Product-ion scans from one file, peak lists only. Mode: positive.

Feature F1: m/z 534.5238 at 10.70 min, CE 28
534.5236:999

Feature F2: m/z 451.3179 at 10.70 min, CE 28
450.4086:999 451.3155:158 451.4133:364

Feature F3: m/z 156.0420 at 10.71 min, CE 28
74.0967:147 95.0494:26 113.9635:26 130.0627:110 156.0419:999

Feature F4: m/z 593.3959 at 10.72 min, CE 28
593.3986:999

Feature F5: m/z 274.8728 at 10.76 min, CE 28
122.9244:999

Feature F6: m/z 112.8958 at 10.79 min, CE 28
86.0602:750 112.8956:999

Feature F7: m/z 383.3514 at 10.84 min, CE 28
81.0701:824 95.0857:999

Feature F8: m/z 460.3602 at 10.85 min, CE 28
171.1166:55 398.3765:41 443.3562:87 460.3597:999

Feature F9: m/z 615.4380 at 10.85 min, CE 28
81.0701:55 334.1343:81 336.1488:80 615.4393:999

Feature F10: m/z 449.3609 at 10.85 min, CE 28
57.0703:204 69.0702:183 71.0857:191 83.0857:203 95.0854:183 125.0595:204 403.3556:316 431.3502:359 449.3591:999

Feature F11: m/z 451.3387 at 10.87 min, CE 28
387.2406:65 388.2378:76 406.2483:53 451.3385:999

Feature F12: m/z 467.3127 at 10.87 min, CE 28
467.3125:999

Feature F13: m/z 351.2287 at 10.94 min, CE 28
351.2288:999

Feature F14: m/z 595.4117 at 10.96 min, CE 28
559.4683:176 595.4101:999

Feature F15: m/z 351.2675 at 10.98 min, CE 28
119.0853:862 351.2673:999

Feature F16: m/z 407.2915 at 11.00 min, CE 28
69.0702:999 81.0702:702 95.0854:860

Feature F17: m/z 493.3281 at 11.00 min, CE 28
492.4558:999 493.3268:498 493.4584:388

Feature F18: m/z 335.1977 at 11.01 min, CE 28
232.8894:168 270.8687:158 288.8792:396 311.8951:163 335.1952:999

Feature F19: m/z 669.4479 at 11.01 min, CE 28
608.1848:44 669.4484:999

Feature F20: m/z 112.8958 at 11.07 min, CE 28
86.0601:648 112.8957:999

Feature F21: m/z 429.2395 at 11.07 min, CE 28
429.2386:999

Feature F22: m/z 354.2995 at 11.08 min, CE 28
60.0447:230 312.2888:181 354.2995:999

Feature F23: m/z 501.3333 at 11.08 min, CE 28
501.3332:999

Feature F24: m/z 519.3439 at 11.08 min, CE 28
177.0543:553 519.3399:999

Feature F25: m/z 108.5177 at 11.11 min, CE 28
108.0808:999

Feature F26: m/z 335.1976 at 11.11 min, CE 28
288.8794:287 335.1948:999

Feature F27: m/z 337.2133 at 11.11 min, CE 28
69.0701:904 83.0858:999 97.1011:887 337.2128:854

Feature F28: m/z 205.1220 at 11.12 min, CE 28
122.9243:575 190.0978:144 205.1217:999

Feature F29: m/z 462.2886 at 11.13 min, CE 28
122.9243:254 462.2870:999

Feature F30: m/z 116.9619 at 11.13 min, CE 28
58.0655:999 59.0733:979 75.9357:280

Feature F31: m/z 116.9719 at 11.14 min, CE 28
58.0655:953 59.0733:999 74.9378:256 75.9356:370

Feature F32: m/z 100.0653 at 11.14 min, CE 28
93.0573:999

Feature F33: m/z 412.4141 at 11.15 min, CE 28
62.0604:999 412.4138:777

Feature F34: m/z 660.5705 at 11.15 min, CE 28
73.3980:52 73.5096:23 380.3303:338 381.3332:73 660.5701:999

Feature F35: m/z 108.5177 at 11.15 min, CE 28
67.0546:999

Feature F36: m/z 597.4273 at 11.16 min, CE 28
596.4095:57 596.4909:88 597.4256:999

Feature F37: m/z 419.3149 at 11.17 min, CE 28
57.0703:296 71.0858:743 85.1013:416 149.0231:999

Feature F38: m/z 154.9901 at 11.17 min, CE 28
74.0967:999 113.9636:346 130.0627:688

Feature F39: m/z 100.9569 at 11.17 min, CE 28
59.9306:536 88.5033:999

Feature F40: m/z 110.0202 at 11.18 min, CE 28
88.0043:999 88.5032:840 97.0095:594

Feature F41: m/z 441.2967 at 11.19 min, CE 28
122.9243:247 441.2965:999

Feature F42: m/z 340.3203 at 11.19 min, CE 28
340.2838:999

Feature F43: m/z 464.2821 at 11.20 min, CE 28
126.0217:447 171.1165:514 464.2837:999

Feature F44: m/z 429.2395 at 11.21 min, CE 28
165.0906:999 429.2399:719

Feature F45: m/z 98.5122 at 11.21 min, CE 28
72.9374:430 93.0573:999

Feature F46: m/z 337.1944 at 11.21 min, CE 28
200.0616:157 337.1941:999

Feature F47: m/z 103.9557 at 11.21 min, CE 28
62.9294:999

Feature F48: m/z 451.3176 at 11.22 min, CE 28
451.3151:999

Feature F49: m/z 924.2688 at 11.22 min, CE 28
91.0575:999 285.0093:651 299.0627:608 355.0688:792

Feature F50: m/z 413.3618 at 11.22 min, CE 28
189.1116:999 297.2783:639

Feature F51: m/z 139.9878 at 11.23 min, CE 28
74.0967:854 113.9635:583 116.9718:999

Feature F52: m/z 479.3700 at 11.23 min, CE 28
53.2641:51 479.3702:999

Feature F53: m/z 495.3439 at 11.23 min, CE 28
495.3438:999

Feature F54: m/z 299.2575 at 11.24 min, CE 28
299.2575:999

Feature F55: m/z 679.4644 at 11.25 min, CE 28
679.4642:999

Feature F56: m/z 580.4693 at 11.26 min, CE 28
60.0448:74 580.4663:999

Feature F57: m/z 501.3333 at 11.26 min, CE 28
501.3333:999

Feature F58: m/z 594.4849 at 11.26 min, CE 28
593.5364:109 594.4845:999

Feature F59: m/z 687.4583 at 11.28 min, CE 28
558.3708:71 559.3376:62 599.3693:220 600.3709:75 687.4578:999

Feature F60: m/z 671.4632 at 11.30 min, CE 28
74.6084:43 671.4638:999
